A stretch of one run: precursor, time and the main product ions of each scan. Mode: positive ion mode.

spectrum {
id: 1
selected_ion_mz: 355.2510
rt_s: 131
156.1374 = 100
156.0754 = 22
74.0625 = 19
116.1081 = 19
155.0866 = 17
179.0689 = 17
113.0606 = 13
179.0037 = 13
240.0713 = 12
291.0811 = 11
233.1099 = 10
224.9431 = 10
293.1711 = 10
113.1173 = 10
337.1206 = 9
136.1132 = 9
121.0891 = 9
198.9570 = 9
279.1773 = 9
297.0826 = 9
148.0366 = 8
186.0273 = 8
237.0948 = 8
74.0562 = 8
337.1953 = 8
173.0918 = 7
224.1078 = 7
240.1326 = 7
}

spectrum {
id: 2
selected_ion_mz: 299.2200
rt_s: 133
100.1128 = 100
200.1451 = 42
100.1196 = 26
182.1336 = 23
83.0877 = 20
142.1044 = 11
101.1165 = 7
182.1421 = 7
83.0806 = 7
133.0934 = 5
140.0883 = 5
}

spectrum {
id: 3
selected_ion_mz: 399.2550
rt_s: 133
200.1422 = 100
200.1526 = 87
182.1350 = 41
201.1451 = 15
199.1619 = 13
253.1499 = 12
150.0941 = 12
300.1111 = 11
268.9773 = 11
142.1069 = 10
212.0687 = 9
248.0877 = 8
135.0413 = 8
276.9873 = 8
120.0797 = 8
158.0357 = 8
295.1213 = 7
314.0484 = 7
335.1037 = 7
302.0413 = 7
353.1263 = 7
199.1475 = 6
167.0941 = 6
183.1126 = 6
355.1748 = 6
184.9265 = 6
122.0600 = 6
147.0730 = 6
}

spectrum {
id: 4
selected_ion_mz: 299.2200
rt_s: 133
100.1136 = 100
182.1363 = 29
200.1508 = 28
200.1416 = 24
83.0862 = 16
142.1023 = 7
142.1105 = 6
101.1132 = 4
}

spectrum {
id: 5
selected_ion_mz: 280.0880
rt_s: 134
134.0597 = 100
235.1516 = 52
235.1397 = 46
130.0650 = 43
234.1149 = 41
144.0831 = 37
91.0576 = 33
224.1280 = 32
120.0820 = 32
192.1017 = 26
131.0549 = 25
132.0792 = 25
202.0465 = 25
121.0892 = 21
122.0949 = 20
130.0712 = 20
103.0524 = 18
162.0939 = 18
202.0584 = 15
133.0662 = 15
156.0857 = 15
147.0467 = 14
136.0778 = 14
87.0324 = 14
204.1046 = 14
201.0520 = 13
103.0621 = 13
148.0755 = 12
}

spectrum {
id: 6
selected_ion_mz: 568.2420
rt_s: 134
244.1586 = 100
262.1605 = 87
550.2753 = 33
226.1381 = 30
473.1542 = 28
532.2506 = 27
100.1198 = 27
226.1500 = 25
178.1151 = 23
183.0725 = 21
334.1351 = 21
430.5222 = 21
316.1042 = 20
551.2480 = 20
391.4719 = 18
451.1895 = 18
311.1296 = 16
505.1881 = 16
488.1215 = 14
452.2091 = 14
145.0573 = 13
169.1002 = 13
389.1442 = 13
190.1281 = 12
480.1869 = 12
219.1115 = 11
263.1629 = 11
336.0891 = 11
}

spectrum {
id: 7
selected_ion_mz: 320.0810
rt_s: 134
105.0707 = 100
182.1343 = 26
122.0938 = 21
85.0943 = 20
156.0863 = 17
134.0983 = 16
230.0806 = 15
291.1317 = 15
165.0275 = 12
200.1413 = 11
188.0742 = 11
212.1376 = 9
96.0447 = 9
205.0078 = 9
222.0688 = 9
260.1469 = 8
159.0817 = 8
74.0625 = 7
107.0843 = 7
146.0917 = 7
157.0671 = 7
164.8972 = 7
170.0947 = 7
231.2001 = 7
182.1421 = 7
119.0929 = 7
220.1007 = 7
130.0854 = 7
}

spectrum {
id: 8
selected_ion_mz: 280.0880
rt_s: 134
122.0989 = 100
134.0608 = 85
235.1455 = 79
202.0535 = 72
120.0801 = 68
224.1313 = 62
234.1140 = 51
156.0831 = 49
91.0532 = 46
130.0679 = 40
192.1009 = 36
132.0800 = 35
131.0590 = 33
136.0747 = 28
118.0532 = 27
120.0878 = 25
121.0907 = 25
134.0682 = 22
134.0972 = 22
222.1121 = 21
103.0590 = 18
130.0594 = 18
107.0505 = 17
135.0472 = 16
121.0772 = 15
132.0889 = 14
72.0442 = 14
87.0297 = 13
}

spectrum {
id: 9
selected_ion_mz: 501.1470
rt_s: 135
429.1519 = 100
298.0921 = 49
411.1572 = 27
355.2055 = 21
200.1674 = 20
226.0651 = 20
402.0158 = 20
112.0929 = 16
223.1352 = 16
237.0859 = 16
215.1134 = 15
156.0321 = 14
339.1569 = 13
369.1695 = 13
216.1259 = 12
328.1824 = 12
228.1821 = 11
301.1534 = 11
360.0882 = 11
148.0780 = 10
270.0942 = 10
458.0504 = 10
140.0788 = 10
198.0394 = 10
222.1312 = 10
324.0830 = 10
226.0915 = 9
240.0785 = 9
}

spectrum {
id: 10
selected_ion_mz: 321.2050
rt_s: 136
105.0699 = 100
200.1471 = 52
224.1037 = 15
183.1457 = 13
122.0946 = 12
184.0710 = 10
258.1059 = 10
304.1396 = 10
276.1679 = 9
197.0653 = 9
177.1577 = 9
182.1378 = 8
175.1290 = 7
137.0702 = 7
226.8810 = 7
258.1395 = 7
263.1634 = 7
281.0614 = 7
155.0793 = 7
214.0554 = 7
167.0828 = 6
146.1207 = 6
177.0614 = 6
222.8732 = 6
280.1422 = 6
152.0723 = 6
74.0635 = 5
133.0633 = 5
}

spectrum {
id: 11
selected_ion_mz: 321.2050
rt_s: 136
105.0720 = 100
200.1434 = 33
174.1323 = 22
280.0886 = 18
106.0757 = 16
172.0773 = 15
122.0974 = 14
148.0868 = 14
162.0577 = 14
259.0722 = 9
216.0714 = 8
140.0898 = 8
125.1028 = 8
119.8610 = 8
183.1356 = 8
95.0507 = 7
173.1364 = 7
262.2077 = 7
194.1275 = 7
294.0882 = 7
148.1101 = 6
279.1721 = 6
304.0723 = 6
157.0855 = 6
278.0547 = 6
260.1678 = 6
70.0664 = 6
103.0603 = 6
}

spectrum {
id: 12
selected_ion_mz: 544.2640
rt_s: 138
200.1525 = 100
182.0856 = 92
164.0692 = 42
165.0576 = 39
182.0769 = 38
200.1399 = 37
183.0905 = 18
348.1439 = 16
123.0474 = 15
370.0881 = 13
192.0172 = 11
368.1326 = 11
118.0702 = 11
346.1476 = 9
193.0677 = 8
387.0759 = 8
313.1629 = 8
367.0990 = 8
486.2496 = 8
416.1402 = 7
186.1245 = 7
201.1628 = 7
164.0815 = 6
165.1325 = 6
319.0662 = 6
120.0877 = 6
386.2037 = 6
526.2160 = 6
}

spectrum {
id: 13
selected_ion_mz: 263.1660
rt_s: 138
222.1278 = 100
222.1409 = 18
156.1380 = 16
130.0920 = 12
223.1318 = 9
98.0964 = 6
174.1496 = 5
130.0812 = 4
}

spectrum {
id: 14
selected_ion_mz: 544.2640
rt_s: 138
182.0835 = 100
200.1499 = 61
165.0550 = 19
164.0789 = 14
201.1529 = 13
270.1336 = 11
345.1512 = 11
182.1360 = 10
345.1984 = 9
136.0759 = 9
120.0822 = 7
165.0645 = 7
118.0697 = 7
504.1615 = 7
91.0529 = 6
199.1619 = 6
120.0930 = 6
199.1510 = 5
120.0761 = 5
277.1329 = 5
}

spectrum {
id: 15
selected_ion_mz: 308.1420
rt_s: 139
101.0253 = 100
159.0705 = 36
268.1123 = 21
273.1739 = 20
122.0453 = 16
166.0537 = 16
262.0991 = 14
73.0283 = 14
224.1449 = 12
244.1362 = 12
141.1025 = 12
179.0514 = 12
137.1225 = 11
165.8917 = 11
227.0850 = 11
221.1397 = 10
261.9808 = 10
159.0573 = 10
194.1361 = 10
249.1273 = 9
208.1354 = 9
219.1066 = 8
262.1463 = 8
264.1581 = 8
95.0450 = 7
174.0864 = 7
186.0972 = 7
192.1076 = 7
}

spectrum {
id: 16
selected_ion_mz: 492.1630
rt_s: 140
260.1023 = 100
407.1595 = 73
286.0788 = 53
260.1137 = 36
250.1792 = 19
360.1023 = 19
149.0603 = 17
229.1181 = 15
388.0187 = 15
107.0559 = 14
215.1431 = 14
345.4044 = 14
208.1562 = 13
360.1511 = 13
408.1581 = 13
86.0411 = 12
203.0929 = 11
308.1165 = 10
433.1401 = 10
396.2094 = 10
133.0658 = 9
304.1006 = 9
361.1417 = 9
246.1248 = 9
364.0632 = 9
293.1584 = 9
314.0954 = 9
274.0717 = 8
}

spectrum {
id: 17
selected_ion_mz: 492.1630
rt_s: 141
260.1053 = 100
407.1547 = 85
260.0885 = 28
286.0833 = 21
261.1020 = 17
401.1393 = 17
220.1372 = 15
86.0395 = 12
391.0898 = 11
254.0871 = 11
250.1173 = 10
363.1650 = 9
377.1988 = 9
152.0618 = 8
243.0884 = 8
85.0714 = 8
157.0471 = 8
287.0918 = 8
215.1376 = 7
312.0559 = 7
429.2524 = 7
195.0595 = 7
429.0017 = 7
215.0560 = 7
448.1546 = 7
475.2850 = 7
251.1149 = 6
271.1132 = 6
}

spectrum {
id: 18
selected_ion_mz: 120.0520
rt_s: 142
77.0383 = 100
91.0565 = 76
103.0535 = 59
91.0517 = 24
103.0483 = 16
104.0548 = 11
80.0497 = 9
106.0756 = 8
118.0714 = 7
93.0573 = 6
93.0737 = 6
102.0426 = 6
60.9819 = 5
102.0509 = 5
78.0394 = 5
79.0403 = 5
79.0499 = 5
}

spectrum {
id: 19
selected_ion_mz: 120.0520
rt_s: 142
77.0384 = 100
103.0537 = 72
91.0548 = 45
118.0642 = 17
91.0474 = 16
78.0469 = 15
91.0601 = 14
65.0362 = 10
102.0430 = 7
79.0490 = 6
66.0382 = 5
80.0481 = 5
92.0512 = 5
106.0684 = 5
78.0394 = 4
104.0628 = 4
102.0482 = 4
}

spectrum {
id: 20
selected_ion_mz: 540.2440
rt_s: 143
214.1448 = 100
196.1373 = 90
522.2582 = 54
232.1535 = 45
244.1661 = 35
214.1547 = 34
259.1214 = 13
320.0935 = 12
203.1142 = 10
197.1454 = 10
189.0330 = 10
233.1138 = 9
411.1545 = 9
274.1514 = 8
232.1690 = 8
391.1175 = 8
461.1014 = 8
523.2589 = 8
120.0840 = 7
261.0915 = 7
207.0734 = 7
482.1395 = 7
96.0796 = 7
174.0797 = 7
311.1814 = 7
421.9870 = 7
499.1526 = 7
281.1414 = 7
}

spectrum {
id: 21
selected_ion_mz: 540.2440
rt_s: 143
214.1464 = 100
196.1365 = 48
522.2523 = 22
215.1496 = 17
232.1554 = 16
231.0458 = 9
522.2726 = 8
394.1951 = 8
394.2070 = 8
102.0625 = 7
339.0927 = 7
156.0752 = 7
323.0467 = 6
531.1258 = 6
197.1450 = 6
436.9851 = 6
392.0320 = 5
396.1353 = 5
441.0773 = 5
337.1583 = 5
344.1297 = 5
395.0449 = 5
480.2106 = 5
338.0851 = 5
268.0270 = 5
278.0800 = 5
334.1176 = 5
374.0536 = 5
}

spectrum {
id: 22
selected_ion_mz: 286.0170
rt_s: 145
240.0739 = 100
222.0656 = 51
240.0850 = 45
112.1119 = 35
213.0721 = 26
226.0713 = 22
223.0685 = 20
112.1180 = 17
241.0830 = 17
222.0780 = 16
138.0952 = 12
213.0608 = 11
122.0942 = 10
126.0969 = 9
153.0458 = 9
159.0284 = 9
269.1081 = 9
124.0800 = 8
215.1129 = 8
109.0548 = 7
154.0524 = 7
166.1227 = 7
94.0637 = 7
68.0492 = 7
97.0341 = 7
127.0787 = 7
147.0469 = 6
192.0969 = 6
}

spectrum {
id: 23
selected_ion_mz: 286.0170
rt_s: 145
240.0784 = 100
222.0683 = 24
112.1119 = 19
222.0583 = 16
241.0777 = 14
222.0789 = 11
122.0914 = 10
223.0627 = 9
131.0760 = 6
123.0439 = 6
190.1303 = 5
56.0562 = 5
108.0821 = 5
276.0498 = 5
128.0561 = 4
81.0433 = 4
170.1163 = 4
241.0956 = 4
}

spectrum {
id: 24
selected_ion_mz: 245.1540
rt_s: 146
100.1128 = 100
228.1581 = 31
99.0457 = 19
228.1366 = 17
100.0821 = 16
136.0774 = 13
107.0487 = 11
146.0943 = 11
187.1361 = 10
128.0699 = 9
111.0489 = 8
91.0507 = 8
91.0554 = 8
114.0936 = 8
227.0551 = 8
166.0798 = 7
80.0564 = 7
227.1582 = 7
171.0919 = 7
122.0962 = 6
101.1153 = 6
118.0673 = 6
210.1524 = 6
128.0753 = 6
84.0456 = 6
227.1228 = 6
130.0898 = 5
128.0392 = 5
}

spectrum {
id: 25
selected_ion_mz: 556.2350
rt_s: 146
538.2591 = 100
538.2443 = 32
539.2516 = 20
367.0743 = 16
406.2043 = 16
405.1470 = 12
458.9754 = 12
491.1183 = 10
407.2166 = 9
403.0801 = 9
249.1082 = 9
406.2224 = 9
539.2853 = 8
244.1626 = 7
376.1634 = 7
454.1262 = 6
251.0623 = 6
527.2300 = 6
265.1220 = 6
372.2043 = 6
398.1620 = 6
529.1644 = 6
242.0863 = 5
373.0154 = 5
481.0669 = 5
171.1425 = 5
177.0986 = 5
229.1316 = 5
}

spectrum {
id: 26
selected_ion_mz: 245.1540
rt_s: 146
100.1133 = 100
228.1595 = 25
114.0916 = 14
83.0883 = 11
111.0455 = 8
113.0704 = 6
69.0734 = 6
117.1409 = 5
169.0232 = 5
99.0425 = 5
98.0622 = 5
97.0699 = 5
}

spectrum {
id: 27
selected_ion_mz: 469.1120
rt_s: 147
249.0631 = 100
340.1478 = 96
294.1543 = 78
367.1312 = 74
331.1200 = 68
451.0684 = 61
342.0650 = 57
261.1406 = 51
469.1109 = 51
114.0528 = 46
452.2278 = 46
116.0769 = 41
259.0859 = 41
211.1153 = 39
227.0964 = 39
133.0654 = 38
346.0623 = 38
136.0715 = 36
264.0636 = 36
278.0525 = 36
288.1222 = 36
93.0724 = 35
186.0193 = 35
272.0905 = 35
116.0686 = 34
120.0870 = 32
166.0800 = 32
290.1778 = 32
}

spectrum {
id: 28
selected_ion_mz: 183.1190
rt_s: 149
97.9702 = 100
154.0643 = 16
79.0549 = 15
178.1101 = 13
77.0446 = 13
123.0801 = 11
92.0540 = 10
137.1092 = 9
94.0709 = 8
150.0970 = 8
120.0832 = 7
149.0803 = 7
56.9626 = 7
88.0390 = 7
115.0558 = 7
120.0493 = 7
124.1111 = 7
153.0689 = 7
166.0746 = 6
56.0503 = 6
55.9350 = 6
56.9443 = 6
98.9721 = 6
137.1145 = 6
142.0666 = 6
68.0532 = 6
83.0683 = 6
93.0740 = 6
}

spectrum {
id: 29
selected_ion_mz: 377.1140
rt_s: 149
245.1045 = 100
319.1551 = 91
174.1463 = 76
91.0570 = 69
275.0802 = 68
135.0849 = 65
240.1332 = 53
300.1351 = 53
359.1378 = 51
247.0834 = 50
68.0486 = 47
128.0818 = 45
308.1426 = 44
217.0897 = 41
222.1159 = 41
305.1153 = 41
112.0763 = 40
108.0655 = 39
176.1152 = 39
147.0918 = 37
227.0947 = 37
263.1587 = 37
316.1715 = 37
233.0901 = 36
187.0913 = 35
210.1156 = 35
235.1403 = 35
260.1023 = 35
}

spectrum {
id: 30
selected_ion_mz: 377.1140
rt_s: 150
231.1097 = 100
175.0974 = 91
206.1339 = 89
130.0601 = 80
177.1012 = 80
336.1695 = 68
125.0219 = 63
277.1296 = 57
83.0502 = 55
316.1965 = 54
178.0905 = 51
109.0644 = 49
156.0778 = 49
267.1004 = 49
323.1924 = 48
218.0901 = 45
245.1697 = 43
285.0959 = 43
286.0788 = 43
331.8828 = 43
167.0947 = 42
214.0664 = 42
276.0398 = 42
360.1478 = 42
139.0678 = 40
245.1369 = 40
251.9941 = 40
359.1609 = 40
}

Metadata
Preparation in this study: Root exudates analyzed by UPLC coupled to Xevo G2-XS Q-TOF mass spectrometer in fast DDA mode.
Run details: run type: pooled QC
Data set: CoverCrop RootExudates LCMS/MS DDA
MassIVE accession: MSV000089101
